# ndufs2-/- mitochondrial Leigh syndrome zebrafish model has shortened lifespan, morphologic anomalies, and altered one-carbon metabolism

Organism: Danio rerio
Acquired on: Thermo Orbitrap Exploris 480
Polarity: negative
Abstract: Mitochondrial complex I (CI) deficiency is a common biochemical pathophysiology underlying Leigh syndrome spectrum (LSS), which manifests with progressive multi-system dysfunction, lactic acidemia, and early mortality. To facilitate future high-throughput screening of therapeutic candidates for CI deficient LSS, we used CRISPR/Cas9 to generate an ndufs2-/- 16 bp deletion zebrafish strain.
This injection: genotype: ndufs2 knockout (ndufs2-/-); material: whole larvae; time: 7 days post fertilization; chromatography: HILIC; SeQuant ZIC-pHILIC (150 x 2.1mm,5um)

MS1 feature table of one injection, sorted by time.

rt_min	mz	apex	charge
2.36	841.537	1.6e5	-
2.36	761.519	1.4e5	-
2.36	797.550	1.3e5	-
2.36	720.500	1.2e5	-
2.36	133.992	1.2e5	-
2.38	187.062	1.8e5	-
2.38	318.981	1.8e5	-
2.38	822.581	1.4e5	-
2.41	821.578	1.6e5	-
2.43	241.182	1.3e5	-
2.43	792.548	1.2e5	-
2.45	882.524	1.5e5	-
2.48	128.009	2.3e5	-
2.48	238.013	2.2e5	-
2.48	170.997	1.6e5	-
2.50	96.970	1.2e6	-
2.50	794.550	7.8e5	-
2.50	98.967	4.1e5	-
2.50	820.574	3.8e5	-
2.50	840.534	2.7e5	-
2.50	186.013	2.3e5	-
2.50	133.015	2.0e5	-
2.53	171.013	1.6e5	-
2.53	510.885	1.5e5	-
2.55	716.526	1.4e5	-
2.57	208.066	6.4e5	-
2.57	165.056	3.2e5	-
2.57	171.030	3.1e5	-
2.57	458.914	1.9e5	-
2.57	528.833	1.7e5	-
2.57	530.830	1.6e5	-
2.57	242.050	1.4e5	-
2.57	394.282	1.3e5	-
2.60	115.004	3.1e5	-
2.60	330.168	1.5e5	-
2.62	150.002	1.6e5	-
2.65	166.051	9.5e5	1
2.65	719.468	3.6e5	-
2.65	795.553	3.1e5	-
2.65	238.076	2.9e5	-
